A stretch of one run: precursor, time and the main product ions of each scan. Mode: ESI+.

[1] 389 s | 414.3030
105.0311 114
118.0880 70
119.0470 67
121.0664 78
128.1092 72
149.0967 70
163.0758 134
165.0889 117
182.9868 81
247.2005 125
256.1246 70
271.1522 1000
272.1549 167
273.1548 114
291.2310 117
397.2939 231
398.3023 125
405.7411 72

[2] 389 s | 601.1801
105.0325 251
133.0839 234
149.0570 147
150.0627 212
163.0735 243
166.0848 121
190.1201 121
194.0848 169
233.0765 459
261.1081 351
342.1024 234
365.1346 1000
366.1436 139
381.0898 160
593.9109 169
594.4067 329
594.9184 160
596.3724 177

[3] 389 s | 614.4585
111.0429 241
119.0839 205
177.1061 214
191.8428 241
216.1037 232
221.1352 348
239.1480 295
251.0779 223
267.2025 223
319.2206 357
320.0609 214
337.1034 1000
567.4302 205
574.3181 205
595.4484 473
597.4517 982
598.4548 500
612.4633 759

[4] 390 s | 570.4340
133.0849 195
183.0756 181
221.1372 295
225.1306 168
235.1342 201
265.1578 161
359.3070 161
362.1882 175
371.2257 228
398.2392 168
418.2507 168
419.1905 175
494.2116 168
551.4095 195
553.4292 1000
554.4317 269
561.3561 161
568.4462 450

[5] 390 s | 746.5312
124.0818 436
155.1408 352
166.1255 394
173.1346 338
246.0534 310
322.1236 310
353.2129 324
365.1329 845
401.1960 1000
412.2385 324
442.2663 310
460.2144 352
468.1129 324
481.2765 324
727.5308 535
729.5286 676
729.5877 422
744.5524 676

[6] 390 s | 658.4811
177.1112 359
221.1347 369
239.1431 233
315.2913 291
327.2249 262
337.1036 466
347.1783 301
365.1379 1000
371.2379 282
459.2813 350
579.3079 262
586.2239 272
601.2170 330
622.8082 252
639.4495 330
641.4786 320
642.4862 359
656.4890 621

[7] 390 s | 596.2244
105.0319 519
106.0347 81
149.0581 1000
150.0591 231
163.0736 914
164.0765 284
177.0869 116
193.0849 544
194.0887 126
221.1147 179
309.1826 58
341.1007 734
342.1055 142
369.1295 166
370.1367 107
399.1439 144
400.1489 56
580.2303 70

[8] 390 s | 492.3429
133.0853 184
177.1068 128
243.1495 101
254.1430 116
287.1829 169
377.2185 135
392.7462 192
395.2243 169
482.2584 105
483.8474 1000
484.3480 342
484.8455 158
485.3457 158
486.8258 229
487.3319 128
489.2414 113
490.3132 346
490.8057 229

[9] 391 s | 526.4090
111.0471 171
133.0829 289
177.1098 175
221.1392 180
225.1517 147
227.1179 171
245.1311 208
259.1507 327
271.2614 232
327.2001 318
331.2126 204
445.2829 294
494.3101 175
506.3603 152
507.3800 166
508.3877 185
509.4032 1000
510.4088 370

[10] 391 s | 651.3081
111.0429 29
124.0812 36
133.0860 33
184.0722 33
190.1118 35
243.1399 31
327.2069 31
327.2429 35
329.1987 35
337.1018 1000
338.1066 140
339.1081 40
365.1334 47
429.3207 37
630.3449 34
647.3525 31
648.9282 139
649.4351 54

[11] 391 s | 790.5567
117.0919 750
133.0860 500
135.1153 500
166.0947 591
177.1090 796
195.1281 636
221.1344 818
267.1284 523
290.8332 523
307.1682 545
450.2713 500
475.2806 545
477.3417 705
479.1243 545
673.4026 523
773.5621 1000
774.5527 636
778.6253 500

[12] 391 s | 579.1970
105.0311 842
106.0341 112
124.0818 123
125.0808 112
149.0575 977
163.0731 1000
164.0766 123
177.1103 238
193.0828 419
194.0857 119
221.1140 154
231.1272 135
341.0960 135
399.1354 131
481.3070 115
576.4233 158
577.3231 123
577.4216 135

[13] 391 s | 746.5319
105.0332 312
117.0895 340
146.1016 239
177.1117 377
221.1363 377
234.1871 188
271.2607 297
365.1360 188
401.1895 536
409.0759 217
483.3685 1000
484.3690 572
485.3696 232
641.4752 188
729.5350 507
730.5260 536
731.5390 196
744.5439 355

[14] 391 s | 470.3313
233.0683 115
243.1492 118
262.1188 99
298.1652 103
318.6966 107
370.7274 221
371.7361 99
373.2082 103
397.2519 130
451.3541 179
461.8356 1000
462.3366 561
462.8330 237
464.3145 469
464.8131 260
467.3174 115
468.2966 191
468.3863 153

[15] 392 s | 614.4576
133.0831 271
177.1074 828
254.1398 172
265.1671 265
283.1776 172
285.8436 166
295.1791 159
298.7319 166
321.0982 212
337.1031 1000
365.1290 219
415.2550 404
443.7686 166
453.7543 212
559.3278 278
597.4562 775
598.4542 437
612.4606 675

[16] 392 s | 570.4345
133.0872 303
163.0274 222
221.1469 265
265.1660 184
271.2607 324
277.0966 227
371.2222 368
481.7914 157
490.3166 162
499.2852 157
511.4688 157
538.8310 178
551.4106 314
552.4185 178
553.4238 1000
554.4267 232
555.4311 200
568.4338 395

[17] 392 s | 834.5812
133.0835 535
135.0922 293
137.1008 273
177.1100 283
221.1385 434
251.0401 303
265.1577 384
275.1159 283
353.2120 263
365.1417 404
365.1797 263
427.1451 333
441.2657 374
459.2680 273
578.5902 263
625.3015 263
817.5870 1000
818.5966 555

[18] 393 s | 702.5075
93.0704 64
105.0319 183
137.1054 68
163.0745 313
177.1099 162
197.1357 71
221.1351 91
240.0959 59
265.1583 78
290.1758 62
338.1104 64
343.1521 64
344.1472 59
351.2628 59
365.1335 1000
389.2498 68
685.5100 283
686.5009 82

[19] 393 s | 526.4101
127.1424 139
133.0837 225
177.1106 127
195.1143 124
221.1329 135
245.1358 146
315.2877 225
327.1993 281
328.1995 116
338.1982 116
421.3511 127
491.3428 116
505.3050 116
507.3826 423
508.3802 131
509.4017 1000
510.4037 367
524.4085 202

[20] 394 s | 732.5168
133.0837 167
177.1107 594
221.1385 244
245.0658 178
257.2459 494
265.1611 194
271.2657 222
301.2693 617
307.1961 167
309.1850 433
315.2904 283
353.2193 189
365.1288 178
547.3309 183
715.5206 1000
716.5231 500
729.5280 422
730.5397 306

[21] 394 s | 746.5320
89.0580 149
117.0876 309
133.0860 182
177.1078 348
188.1024 149
221.1358 287
261.1348 188
265.1589 304
309.2015 160
315.2835 304
355.2747 138
371.2303 144
389.2407 166
421.3629 144
428.1576 215
729.5338 1000
730.5352 320
731.5428 486

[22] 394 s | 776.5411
129.1532 364
133.0832 621
157.1207 652
166.1281 440
183.2074 379
243.1461 394
250.2343 364
262.1349 364
309.1976 379
317.1439 364
353.2138 682
397.2389 743
708.4892 743
740.3751 379
759.5394 1000
760.5533 697
773.5513 712
774.5518 485

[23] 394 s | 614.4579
133.0840 367
177.1120 260
221.1397 246
233.0600 144
277.0861 121
309.1811 246
315.2859 158
337.1052 330
338.1046 167
353.2126 191
371.2320 153
415.2457 349
465.3768 158
582.3589 158
595.4354 209
597.4548 1000
598.4580 595
612.4646 172

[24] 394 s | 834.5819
177.1082 241
184.0668 259
230.1942 231
259.1562 241
275.1984 213
287.1830 241
356.2797 213
397.2400 315
402.2007 241
475.3457 222
542.0101 231
543.3810 278
645.0833 213
705.3157 213
740.2593 278
817.5883 1000
818.6019 352
832.5735 287

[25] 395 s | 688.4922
117.0885 172
124.0812 120
133.0835 632
177.1099 250
221.1353 377
257.2470 310
265.1597 317
301.2703 215
309.1837 160
337.0970 155
353.2118 160
397.2426 175
415.2485 125
503.3063 237
671.4922 1000
672.4970 377
685.5076 357
686.5115 172

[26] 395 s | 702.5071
105.0312 84
133.0846 148
163.0726 188
164.0810 70
177.1118 129
221.1347 160
271.2599 77
309.1890 92
315.2888 129
337.1040 136
343.1526 242
365.1360 1000
389.2452 70
503.3062 127
641.4711 103
685.5055 721
686.5099 312
687.5189 92

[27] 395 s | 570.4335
133.0838 364
151.1087 97
177.1081 279
199.1239 190
221.1375 108
265.1611 208
271.1665 93
315.2870 134
348.8993 119
353.2130 108
371.2261 216
472.7848 97
538.3335 130
538.8360 104
553.4282 1000
554.4322 290
560.3454 119
568.4506 134

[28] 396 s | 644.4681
133.0841 326
149.0603 97
177.1110 270
221.1346 247
257.2470 197
265.1630 150
301.2683 187
302.1738 93
309.1874 150
353.2157 138
365.1338 199
459.2759 168
460.2784 93
561.3959 207
627.4658 1000
628.4679 290
641.4844 264
642.4852 116

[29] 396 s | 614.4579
133.0833 242
173.1467 125
177.1087 168
189.0359 158
221.1351 174
227.2370 136
231.2089 90
265.1579 84
271.2633 144
309.1898 90
315.2885 228
316.2967 117
337.0989 141
415.2489 321
416.2584 98
597.4531 1000
598.4569 653
599.4605 98

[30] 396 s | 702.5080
105.0321 138
133.0854 220
177.1121 184
221.1361 179
249.0869 107
265.1619 151
271.2627 138
309.1835 102
315.2889 89
353.2149 87
365.1320 1000
391.2005 89
503.3027 166
597.4499 89
605.4201 130
685.5076 714
686.5125 454
687.5132 87

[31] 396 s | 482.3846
111.1163 63
133.0845 273
141.1122 62
155.0969 68
163.0726 100
177.1099 272
178.0903 62
183.2067 60
199.1253 103
221.1352 94
227.2357 59
243.1471 88
265.1585 85
271.2626 91
283.1716 332
465.3756 1000
466.3759 258
467.3813 68

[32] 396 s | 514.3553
124.0774 103
133.0827 169
221.1361 163
262.1221 100
304.1478 106
406.2537 256
406.7441 149
417.7281 163
495.3818 412
496.3904 189
497.8502 113
505.8620 1000
506.3612 518
506.8673 276
508.3377 425
508.8423 269
509.3412 133
512.4139 562

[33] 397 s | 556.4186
133.0846 288
177.1100 234
201.1062 47
213.2190 53
221.1379 90
257.2462 184
265.1629 76
301.2713 114
371.2263 270
372.2287 54
448.2372 47
451.3537 57
458.7887 43
539.4124 1000
540.4152 353
541.4211 115
550.3830 40
553.4302 50

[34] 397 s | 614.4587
133.0843 263
155.1016 67
161.1107 84
177.1102 130
221.1328 126
224.1295 71
265.1658 77
309.1862 77
315.2852 208
327.1992 73
337.0989 94
353.2139 116
415.2516 255
416.2558 86
597.4544 1000
598.4589 413
599.4633 304
600.4669 75

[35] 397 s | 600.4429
131.0695 146
133.0846 541
161.1145 142
177.1086 484
178.1114 171
221.1336 293
257.2471 207
265.1623 154
272.2644 154
309.1945 183
365.1332 276
371.2254 163
415.2458 313
503.3140 142
583.4381 1000
584.4474 658
597.4550 252
598.4634 167

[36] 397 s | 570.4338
105.0323 42
133.0842 223
177.1078 103
221.1353 97
265.1634 102
271.2621 89
272.2581 38
315.2874 66
316.2878 96
327.1995 93
359.3110 47
371.2245 303
372.2299 52
553.4283 1000
554.4315 246
555.4364 126
568.2817 38
568.7888 55

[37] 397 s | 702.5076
105.0318 136
133.0831 407
163.0732 160
177.1084 130
183.2087 115
221.1356 226
227.2306 115
233.0658 124
309.1892 111
343.1478 115
365.1324 886
389.2381 108
503.3061 301
605.4210 1000
606.4246 313
685.5084 566
686.5115 292
687.5116 151

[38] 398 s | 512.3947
133.0844 205
177.1096 223
213.2173 35
221.1375 118
239.1497 42
257.2452 135
258.2480 33
265.1634 61
283.1723 29
301.2710 116
327.1977 234
328.2012 29
406.2447 39
451.3563 35
495.3867 1000
496.3903 295
497.3896 74
509.3994 39

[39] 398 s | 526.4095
111.1143 31
133.0841 92
177.1105 115
183.2037 28
199.1284 35
221.1373 57
227.2324 32
265.1666 32
271.2597 95
283.1729 43
309.1910 37
315.2859 72
327.1979 433
328.2022 30
494.8044 30
509.4019 1000
510.4064 311
511.4090 70

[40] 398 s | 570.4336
111.0409 68
133.0831 318
177.1096 372
183.2083 90
221.1380 194
265.1629 63
271.2562 113
283.1697 74
309.1881 66
315.2899 83
371.2247 480
372.2346 83
465.3682 56
465.3954 59
480.8103 57
553.4299 1000
554.4314 427
555.4298 70

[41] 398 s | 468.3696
133.0836 162
177.1103 184
213.2210 35
221.1352 66
257.2436 114
265.1632 28
283.1731 240
284.1758 67
301.2716 102
320.7551 31
362.2213 44
363.3105 22
370.7341 35
407.3331 25
451.3611 1000
452.3622 216
453.3606 53
461.8396 23

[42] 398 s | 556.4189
91.0523 117
133.0830 343
163.0725 163
177.1094 339
201.1103 117
221.1342 280
225.0324 134
257.2482 368
265.1642 243
301.2693 209
309.1869 130
345.3050 146
367.2574 130
371.2273 397
525.1884 125
539.4109 1000
540.4147 427
553.4235 247

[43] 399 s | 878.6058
113.1289 342
127.1413 329
131.0855 395
133.0841 789
151.1136 329
177.1106 316
275.0799 526
339.1974 329
340.7260 316
381.0940 316
509.5870 513
547.2767 434
586.3881 329
586.6143 342
834.7007 342
861.6141 987
862.6209 1000
863.6139 368

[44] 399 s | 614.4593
113.1310 65
133.0842 193
177.0883 52
177.1134 109
183.2071 55
221.1375 193
222.1389 74
271.2562 63
272.2623 65
315.2871 74
327.2016 63
337.1043 52
371.2254 52
415.2499 275
416.2620 57
597.4543 1000
598.4594 321
599.4641 109

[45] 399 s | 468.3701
133.0840 269
134.0872 60
169.1935 31
177.1099 208
178.1123 30
199.1229 28
213.2187 47
221.1355 131
243.1494 64
257.2434 189
258.2516 39
283.1733 244
284.1800 50
301.2730 76
362.2240 68
407.3342 41
451.3605 1000
452.3638 202

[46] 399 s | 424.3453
127.1452 25
133.0842 260
151.0935 42
169.1894 60
177.1101 179
195.1217 51
199.1244 30
213.2191 37
239.1473 361
240.1487 46
257.2471 139
258.2490 42
301.2749 73
363.2994 38
407.3347 1000
408.3374 227
409.3404 45
421.3501 26

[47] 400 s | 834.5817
97.0714 91
133.0846 215
177.1111 200
221.1348 102
265.1663 140
271.2603 151
272.2622 91
309.1917 151
353.2217 102
382.2824 91
407.3086 91
626.6099 91
737.5007 147
738.5019 106
816.3469 102
817.5843 1000
818.5936 189
832.5936 94

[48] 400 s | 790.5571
113.1352 89
131.0673 142
133.0836 356
177.1081 155
189.0471 92
221.1354 244
271.2621 241
315.2924 254
337.1062 155
353.2207 112
592.3746 96
693.4726 614
694.4841 416
709.4600 125
773.5614 1000
774.5593 508
775.5618 165
787.6333 92

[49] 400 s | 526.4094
133.0849 207
175.0917 40
177.1089 154
183.2062 35
221.1344 95
222.1455 50
239.1471 36
265.1646 80
271.2614 54
283.1719 45
315.2924 50
327.1996 488
328.2026 126
421.3497 53
436.8062 34
509.4019 1000
510.4043 378
511.4078 71

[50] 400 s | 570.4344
133.0857 119
161.1146 37
177.1094 128
221.1369 47
222.1384 35
239.1521 34
265.1606 88
271.2589 56
283.1736 64
297.2353 47
371.2249 275
372.2292 59
373.2284 62
509.4040 54
510.9835 42
553.4294 1000
554.4305 285
555.4331 100

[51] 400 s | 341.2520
103.0514 36
105.0316 393
105.0655 71
106.0341 41
112.0488 36
129.0529 80
151.1111 44
161.0944 243
163.0470 38
163.0736 1000
164.0764 106
176.9857 39
205.1207 156
251.0591 39
263.1725 41
265.1566 65
323.2280 55
339.1144 90

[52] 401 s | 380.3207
133.0845 314
169.1939 165
177.1096 122
195.1207 780
196.1244 192
197.1190 53
213.2204 49
245.1343 61
257.2458 114
296.0440 49
301.2733 88
360.2575 49
363.3082 1000
363.3675 51
364.1898 49
364.3122 351
365.3087 51
369.2067 53

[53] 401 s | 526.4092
133.0848 50
177.1109 141
178.1143 28
183.2098 31
184.2126 28
221.1360 103
222.1438 29
227.2317 40
265.1627 54
271.2592 38
283.1732 40
309.1868 31
315.2881 78
327.1991 302
328.2009 66
509.4039 1000
510.4055 225
511.4073 68

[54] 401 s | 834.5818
89.0599 229
177.1134 339
212.1298 212
221.1409 212
301.8534 229
339.7100 229
429.7832 212
442.2873 314
518.2719 288
536.0098 229
591.3474 212
619.1423 220
619.2659 229
737.4991 882
738.4976 432
817.5845 661
818.5871 1000
831.2002 212

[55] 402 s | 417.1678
105.0326 591
106.0356 269
111.0444 220
123.0449 185
129.0547 278
177.0890 814
178.0927 148
185.0068 148
201.1113 287
241.0752 174
257.0690 690
259.0824 206
275.0784 1000
293.0866 188
329.1254 151
361.0944 165
379.1044 301
385.1128 379

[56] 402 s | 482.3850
105.0321 27
127.1470 37
133.0841 194
177.1095 156
183.2113 56
195.1190 81
221.1351 27
227.2353 36
239.1487 47
265.1658 31
271.2573 55
283.1733 801
284.1762 143
315.2846 61
421.3506 33
465.3758 1000
466.3798 277
467.3845 67

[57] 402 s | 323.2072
117.0683 109
118.0757 165
131.0807 71
145.0841 233
146.0891 301
151.1111 149
161.0942 1000
162.1036 75
167.0622 65
191.0863 71
195.0616 65
202.1485 251
205.1193 255
206.1237 81
247.1462 68
267.2596 71
269.1344 236
321.1111 93

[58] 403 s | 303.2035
89.0217 25
99.0091 35
117.0171 34
135.0252 16
145.0846 1000
146.0885 148
154.1320 16
156.0757 18
159.1366 53
171.1417 18
173.0794 60
192.0879 17
201.1462 211
202.1432 18
219.1548 25
226.8581 17
270.1458 18
285.2748 26

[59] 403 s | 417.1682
105.0331 682
143.0204 539
166.9978 397
177.0890 921
200.0129 413
201.1119 571
228.1866 413
239.1440 571
243.1460 571
257.0657 508
257.0959 397
275.0758 1000
302.2021 397
319.7017 397
385.1178 492
401.2110 476
415.2545 746
415.2822 413

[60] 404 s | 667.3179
99.0063 21
107.0856 21
146.0919 28
222.8038 28
256.8281 22
325.1957 909
326.2011 121
337.1057 23
355.0572 22
365.1336 1000
366.1369 450
367.2018 33
381.2587 35
391.4716 22
502.0921 23
663.4634 535
664.4645 731
665.4678 212

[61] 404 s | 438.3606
107.0715 28
133.0845 424
134.0850 45
145.0173 32
151.0971 48
155.0954 31
177.1080 112
183.2077 54
199.1251 48
221.1326 50
239.1463 1000
240.1490 122
243.1493 28
333.2974 40
340.2106 47
421.3505 813
422.3518 301
423.3586 60

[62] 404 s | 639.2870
105.0334 127
133.0834 273
177.1108 134
183.2075 94
189.0414 86
221.1353 281
265.1620 101
271.2646 99
283.1721 89
309.1904 116
316.2910 139
325.1953 1000
326.1966 387
337.1040 964
338.1052 218
459.2759 281
636.4174 238
637.4133 190

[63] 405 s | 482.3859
127.1447 17
133.0841 212
141.1091 15
177.1103 122
183.2086 32
195.1224 37
221.1356 56
239.1470 21
265.1593 37
271.2616 44
283.1735 772
284.1766 153
285.1797 20
315.2853 38
421.3402 16
465.3768 1000
466.3798 311
467.3841 39

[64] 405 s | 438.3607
113.1281 29
127.1462 42
133.0839 254
151.0948 27
177.1093 113
178.1155 29
195.1230 47
199.1197 38
221.1360 33
227.2341 28
239.1469 1000
240.1510 209
271.2603 40
315.2873 25
381.2567 28
421.3497 779
422.3521 186
423.3578 67

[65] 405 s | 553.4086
113.1351 118
117.0919 174
131.0694 110
133.0829 623
177.1095 590
178.1157 99
183.2072 99
221.1352 446
265.1634 132
271.2596 187
283.1726 105
309.1863 107
315.2910 171
327.2023 143
371.2252 1000
372.2284 146
377.1952 135
509.3990 171

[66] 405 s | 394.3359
133.0840 163
149.0238 27
151.0934 84
151.1330 34
155.1011 28
177.1096 71
178.1115 33
195.1209 1000
196.1245 140
221.1332 27
243.0747 28
252.0562 26
274.1636 27
323.2342 25
377.3229 578
377.4617 25
378.3273 163
379.3296 39

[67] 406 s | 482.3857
133.0843 165
177.1102 101
183.2077 44
195.1211 28
221.1364 41
227.2343 15
239.1486 22
265.1624 21
271.2605 44
272.2679 13
283.1737 716
284.1754 103
285.1786 17
315.2872 45
421.3487 22
465.3772 1000
466.3795 269
467.3815 48

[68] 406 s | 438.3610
105.0297 34
133.0842 188
134.0894 18
141.1618 24
151.0971 19
177.1107 156
183.2103 57
195.1220 31
221.1394 32
227.2352 23
239.1469 924
240.1487 153
271.2574 40
315.2878 27
333.3015 19
421.3502 1000
422.3556 262
423.3575 62

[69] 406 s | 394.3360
105.0310 24
107.0685 24
113.1288 31
127.1426 20
133.0831 136
134.0935 15
151.0925 22
177.1116 119
183.2084 42
195.1213 1000
196.1252 121
271.2621 17
289.2926 18
302.1262 16
333.3130 15
377.3245 606
378.3271 197
379.3287 30

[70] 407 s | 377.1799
105.0319 404
106.0341 34
111.0426 84
123.0447 46
129.0521 42
130.0571 31
133.0836 167
137.0947 27
151.0931 36
177.0890 1000
178.0911 58
183.0987 101
183.2101 30
195.1210 500
196.1225 48
201.1091 128
255.1584 171
269.2111 23

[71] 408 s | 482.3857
113.1292 31
133.0839 135
177.1104 155
183.2090 67
195.1214 32
221.1389 46
239.1491 20
265.1605 20
271.2621 77
283.1727 641
284.1753 90
315.2888 30
377.3260 21
421.3413 22
465.3760 1000
466.3798 243
467.3829 41
468.3820 19

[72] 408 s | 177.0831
102.0542 24
105.0325 1000
106.0353 195
118.1506 28
118.9364 24
123.0424 224
124.0467 43
135.0437 24
141.0868 24
142.9918 24
149.0578 27

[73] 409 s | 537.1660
105.0300 1000
112.0445 404
167.0852 509
177.0979 456
201.1110 421
281.0570 456
285.1482 456
341.1845 526
345.2398 421
394.0710 509
406.3500 456
438.4488 421
523.3811 526
524.1724 421
530.3628 474
534.3353 456
534.3925 474
534.7996 474

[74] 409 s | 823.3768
91.0560 431
105.0307 532
129.0583 329
177.0876 519
177.1141 393
201.1099 443
221.1244 355
231.1484 355
280.1878 342
305.0533 342
366.1391 380
424.2859 393
577.2902 342
623.3101 1000
752.5271 380
797.9835 342
820.4448 342
820.4910 418

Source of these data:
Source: Homo sapiens
Instrument: maXis
Sample: material: skin swab
Project: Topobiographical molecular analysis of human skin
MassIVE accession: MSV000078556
